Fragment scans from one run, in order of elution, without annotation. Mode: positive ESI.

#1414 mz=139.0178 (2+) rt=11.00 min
53.9877 13
62.0098 14
77.6492 16
77.7195 20
77.7287 33
77.7375 29
77.7428 60
77.7516 30
77.7628 76
77.7740 47
77.8094 14
86.9587 19
90.1467 15
108.7312 14
114.1405 15
121.4449 41
121.4610 47
121.4718 43
121.4886 76
121.5017 20
121.5104 100
121.5332 42

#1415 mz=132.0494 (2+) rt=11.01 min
77.7191 2
77.7312 5
77.7430 7
77.7490 2
77.7552 2
77.7642 9
77.7690 3
77.7732 3
77.7785 3
87.0559 5
90.0555 100
93.4730 2
114.0665 2
121.4239 2
121.4477 4
121.4606 3
121.4712 5
121.4839 4
121.4949 5
121.5124 10
121.5309 3

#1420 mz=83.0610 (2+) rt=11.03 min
56.0503 45
58.0615 3
66.3072 3
67.5250 3
69.6393 2
77.7191 5
77.7239 3
77.7316 11
77.7442 13
77.7614 6
77.7669 11
77.7711 5
77.7769 9
77.7868 3
79.4302 3
83.0611 100
93.4735 3

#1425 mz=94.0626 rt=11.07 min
54.0016 17
54.1923 14
60.7239 17
77.7164 30
77.7313 48
77.7403 93
77.7505 27
77.7627 100
77.7740 61
77.7862 18
94.0658 84

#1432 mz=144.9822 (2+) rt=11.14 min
50.1244 13
54.0082 17
56.6688 16
62.9297 34
68.1424 16
73.8896 14
77.7179 20
77.7319 37
77.7414 82
77.7556 23
77.7614 51
77.7671 45
77.7779 32
77.7853 19
93.4715 21
121.4411 45
121.4505 19
121.4690 86
121.4862 60
121.4992 21
121.5105 100
121.5317 51
121.5553 18
121.9664 91
137.3136 15

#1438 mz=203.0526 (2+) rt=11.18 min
58.0660 6
72.0818 4
77.7279 3
77.7403 6
77.7607 4
77.7696 4
77.7756 3
84.0815 35
112.1124 66
121.4592 4
121.4704 3
121.4836 3
121.5000 3
121.5119 6
121.5297 3
129.1388 100
203.0524 9
214.1269 2

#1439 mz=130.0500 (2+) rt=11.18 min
53.2148 6
56.0502 9
77.7211 8
77.7275 11
77.7327 16
77.7386 16
77.7439 23
77.7642 36
77.7723 12
77.7775 16
80.1270 6
83.0609 9
84.0451 100
84.0643 34
89.8305 6
93.3660 6
103.8604 6
118.8738 6
121.4408 15
121.4619 26
121.4731 19
121.4851 17
121.4945 9
121.5111 43
121.5282 14
130.0498 16
141.7700 6

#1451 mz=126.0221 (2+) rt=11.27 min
53.9872 6
57.6489 5
66.4619 7
68.1051 6
77.7178 11
77.7294 25
77.7344 10
77.7412 36
77.7531 8
77.7573 10
77.7636 31
77.7715 18
77.7771 11
83.3736 6
84.9277 16
93.4731 7
93.4793 10
93.9725 6
108.0117 69
121.4457 19
121.4574 13
121.4690 33
121.4921 21
121.4998 11
121.5102 41
121.5272 18
126.0221 100

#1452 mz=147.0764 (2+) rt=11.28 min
54.0090 17
57.3944 15
62.4747 11
77.7311 40
77.7436 81
77.7483 21
77.7550 33
77.7600 19
77.7642 56
77.7697 19
77.7788 40
77.7889 19
84.0450 100
94.5192 14
95.3759 14
121.4243 14
121.4478 40
121.4697 92
121.4838 24
121.4948 61
121.5141 80
121.5231 20
121.5319 24
121.5404 27
130.0500 42
132.0681 12

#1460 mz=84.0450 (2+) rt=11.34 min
54.0213 3
56.0502 54
66.9280 3
69.6839 4
72.3054 4
77.7190 5
77.7293 15
77.7388 16
77.7442 8
77.7615 18
77.7671 7
77.7741 16
77.7790 5
77.7872 5
84.0450 100
97.4797 4

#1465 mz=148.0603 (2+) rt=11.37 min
53.9808 7
53.9881 8
54.0018 9
77.7182 17
77.7316 24
77.7388 35
77.7444 18
77.7519 13
77.7632 45
77.7727 29
77.7839 10
79.5827 8
80.8742 8
84.0451 100
93.4784 9
102.0559 16
121.4412 24
121.4658 54
121.4809 17
121.4921 26
121.5022 16
121.5127 40
121.5209 11
121.5326 21
130.0499 22
134.0135 8
134.9060 7
162.5302 8

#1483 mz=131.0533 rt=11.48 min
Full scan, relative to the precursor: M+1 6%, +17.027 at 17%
54.0021 9
61.9478 9
84.0451 28
85.0428 20
85.0482 100
131.0534 19

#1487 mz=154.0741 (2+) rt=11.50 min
60.0573 13
61.3058 2
77.7168 5
77.7276 11
77.7382 14
77.7624 18
77.7760 6
77.7844 3
78.1628 3
86.9625 3
89.0554 100
93.4745 3
107.0658 26
112.9675 3
121.4371 5
121.4578 7
121.4686 12
121.4896 7
121.5049 17
121.5155 4
121.5317 10
136.0635 28
154.0744 6

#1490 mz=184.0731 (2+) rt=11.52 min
51.3897 2
56.0501 2
60.0815 7
71.0738 10
77.7177 2
77.7283 7
77.7377 8
77.7605 10
77.7732 7
77.7944 2
86.0970 37
92.1193 2
98.9845 17
103.5031 2
116.9939 2
120.1268 2
121.4173 3
121.4362 4
121.4465 3
121.4556 5
121.4665 10
121.4852 9
121.4999 4
121.5108 10
121.5249 4
121.5335 2
124.9998 24
157.9776 2
158.0991 2
184.0732 100

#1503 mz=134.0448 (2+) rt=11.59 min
59.5107 14
61.0672 13
74.0246 100
77.7086 14
77.7187 26
77.7284 39
77.7336 23
77.7430 56
77.7524 16
77.7645 76
77.7692 21
77.7765 51
85.7627 13
88.0402 61
93.4726 17
114.5073 14
121.4240 16
121.4437 48
121.4613 47
121.4720 37
121.4905 47
121.4989 16
121.5036 19
121.5143 61
121.5228 15
121.5277 22
121.5371 25
139.0292 12

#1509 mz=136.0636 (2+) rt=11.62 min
51.1548 11
53.9894 10
60.0576 11
65.1240 8
67.2283 9
77.7187 12
77.7296 28
77.7342 11
77.7406 60
77.7519 19
77.7578 10
77.7605 13
77.7661 43
77.7743 32
77.7879 10
89.0554 100
93.4705 13
121.4468 30
121.4672 61
121.4893 51
121.5064 39
121.5171 16
121.5335 30
128.8539 9
136.0616 45

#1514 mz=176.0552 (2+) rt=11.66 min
54.0013 4
54.0078 4
60.2809 3
63.7762 3
68.9965 3
70.0296 9
74.0244 37
77.7098 3
77.7189 6
77.7321 7
77.7402 17
77.7540 5
77.7603 7
77.7650 21
77.7756 15
77.7868 8
88.0399 85
88.6833 4
99.0084 4
110.7934 4
116.0345 29
121.4217 4
121.4395 5
121.4485 9
121.4639 21
121.4822 4
121.4910 14
121.5106 24
121.5331 12
121.5546 4
130.0501 20
134.0449 100
158.0447 8
183.0931 4

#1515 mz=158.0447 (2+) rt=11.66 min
53.9880 5
60.0451 19
65.1343 4
66.4248 4
70.0296 13
74.0242 6
77.7286 12
77.7370 7
77.7422 19
77.7494 7
77.7572 13
77.7614 7
77.7670 14
77.7723 8
77.7773 11
77.7833 4
88.0399 100
93.4716 5
98.0242 8
99.0081 18
116.0343 11
121.3818 4
121.4342 5
121.4432 11
121.4695 18
121.4843 18
121.4985 13
121.5062 14
121.5168 10
121.5286 7
121.5367 5
130.0500 7
165.9103 4

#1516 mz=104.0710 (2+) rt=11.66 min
54.2882 6
54.4844 6
54.8662 6
60.0814 21
62.9298 10
69.0343 44
77.7180 10
77.7223 6
77.7305 24
77.7431 32
77.7505 9
77.7568 7
77.7661 28
77.7760 23
77.7868 8
86.0607 33
87.0447 100
89.0953 5
93.4712 9
121.4003 6
121.4431 10
121.4509 6
121.4679 41
121.4767 10
121.4819 11
121.4916 24
121.5120 40
121.5231 10
121.5314 15

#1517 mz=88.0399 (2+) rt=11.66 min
54.0025 11
57.8422 7
70.0297 19
70.0656 9
73.3574 8
77.7184 11
77.7302 36
77.7420 50
77.7468 14
77.7539 11
77.7638 42
77.7688 19
77.7736 14
77.7787 23
77.7882 13
88.0400 100

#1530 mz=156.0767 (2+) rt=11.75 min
65.7103 3
74.8632 4
77.7164 4
77.7207 5
77.7306 14
77.7397 17
77.7450 8
77.7498 6
77.7546 4
77.7610 13
77.7669 8
77.7703 7
77.7735 11
77.7783 6
77.7859 5
83.0611 17
93.0452 8
95.0607 6
110.0716 100
121.4448 11
121.4628 18
121.4733 9
121.4921 11
121.5048 13
121.5159 13
121.5237 4
121.5297 7
121.5382 6
121.5782 4
121.9339 4
122.6821 4
156.0766 22

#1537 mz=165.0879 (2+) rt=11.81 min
50.5519 3
60.0572 4
77.7203 4
77.7279 6
77.7321 7
77.7442 12
77.7562 5
77.7647 19
77.7699 5
77.7742 6
77.7786 7
84.3901 3
88.0606 4
89.0684 14
100.0559 8
102.0714 5
118.0794 100
121.3983 4
121.4227 4
121.4462 10
121.4675 23
121.4778 3
121.4817 5
121.4916 15
121.5090 18
121.5195 8
121.5374 9
123.9551 4
133.1517 3
165.0883 24

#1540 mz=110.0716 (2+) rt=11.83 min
54.0088 7
56.0501 21
64.4611 6
77.7107 7
77.7195 15
77.7333 14
77.7413 31
77.7468 13
77.7549 13
77.7663 32
77.7726 7
77.7773 25
77.7999 8
82.0533 7
83.0610 97
86.4178 7
87.3302 8
88.6995 7
90.5009 6
93.0451 44
93.4724 10
101.8876 7
110.0716 100
121.4230 11
121.4496 14
121.4657 36
121.4765 13
121.4930 34
121.5144 42
121.5266 9
121.5354 16
121.5800 7
125.2176 7

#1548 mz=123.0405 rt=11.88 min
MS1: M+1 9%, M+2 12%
72.0420 34
100.0249 100
118.0356 50

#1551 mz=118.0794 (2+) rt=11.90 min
53.9826 10
56.2006 11
60.0573 24
67.7619 10
77.7296 22
77.7344 22
77.7448 53
77.7550 26
77.7622 26
77.7678 36
77.7754 25
77.7801 18
77.7884 15
88.1414 10
89.0685 88
89.7153 11
97.2436 10
100.0559 61
100.6231 12
110.4530 10
118.0793 100
121.4265 15
121.4469 32
121.4658 55
121.4762 25
121.4857 38
121.4966 39
121.5107 72
121.5212 22
121.5363 35

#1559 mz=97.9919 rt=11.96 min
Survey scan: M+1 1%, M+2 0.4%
56.9656 100

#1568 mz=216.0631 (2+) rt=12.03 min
53.9816 18
55.1102 15
62.0610 28
63.6196 13
64.6090 15
65.2197 16
77.7191 25
77.7315 56
77.7379 40
77.7434 70
77.7544 26
77.7594 44
77.7640 92
77.7739 43
77.7990 14
83.5661 14
101.1859 17
121.4242 23
121.4395 17
121.4480 38
121.4609 48
121.4718 68
121.4844 40
121.5022 55
121.5135 100
121.5315 42
134.1121 15
156.0782 15
206.4915 17
213.1515 39
213.1714 17

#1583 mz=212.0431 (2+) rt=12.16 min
58.0659 91
59.0497 18
70.0658 9
72.0815 57
77.7303 19
77.7386 13
77.7438 11
77.7527 10
77.7641 33
77.7752 19
88.0763 25
90.0555 71
90.0919 68
114.0665 70
121.4473 13
121.4633 27
121.4912 23
121.5132 26
121.5343 10
122.9953 17
123.0110 61
123.9794 22
168.0690 22
194.0324 13
195.0171 19
212.0456 100

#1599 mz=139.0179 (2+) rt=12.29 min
62.5984 13
74.0743 14
77.7286 21
77.7336 25
77.7445 61
77.7502 21
77.7628 63
77.7683 22
77.7762 57
77.7813 23
77.7898 16
77.7987 16
93.4731 17
97.1786 15
121.4259 23
121.4476 53
121.4680 100
121.4883 60
121.4982 31
121.5144 83
121.5240 18
121.5301 27
121.5402 29

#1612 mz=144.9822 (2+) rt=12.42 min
56.8448 16
62.9297 36
67.5214 14
70.8664 14
77.7309 53
77.7397 67
77.7484 17
77.7608 39
77.7665 46
77.7726 45
77.7854 22
77.7973 19
80.4966 18
85.9896 14
93.4711 18
94.8219 16
103.4648 19
109.8828 14
112.1611 14
121.4247 17
121.4437 45
121.4605 46
121.4716 58
121.4799 22
121.4890 73
121.5130 91
121.5359 39
121.5739 16
121.9662 100
144.9828 22
149.5758 16

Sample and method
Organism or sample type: Homo sapiens
Mass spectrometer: Thermo Q Exactive HF hybrid Orbitrap
Preparation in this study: Lipid extraction (Vorkas method), dried and resolubilized in isopropanol:acetonitrile:water; UPLC-MS/MS on CSH-C18 column, Q Exactive HF, polarity switching, data-dependent Top 10; LipidBlast search.
Treatment: vehicle (PBS)
Material: cultured PDAC cells
This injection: chromatography: HILIC; WatersTM CSH-C18 (2.1 x100 mm, 1.7 μm)
Project: Targeting Pancreatic Cancer Metabolic Dependencies through Glutamine Antagonism (Lipidomics-human)
Accession: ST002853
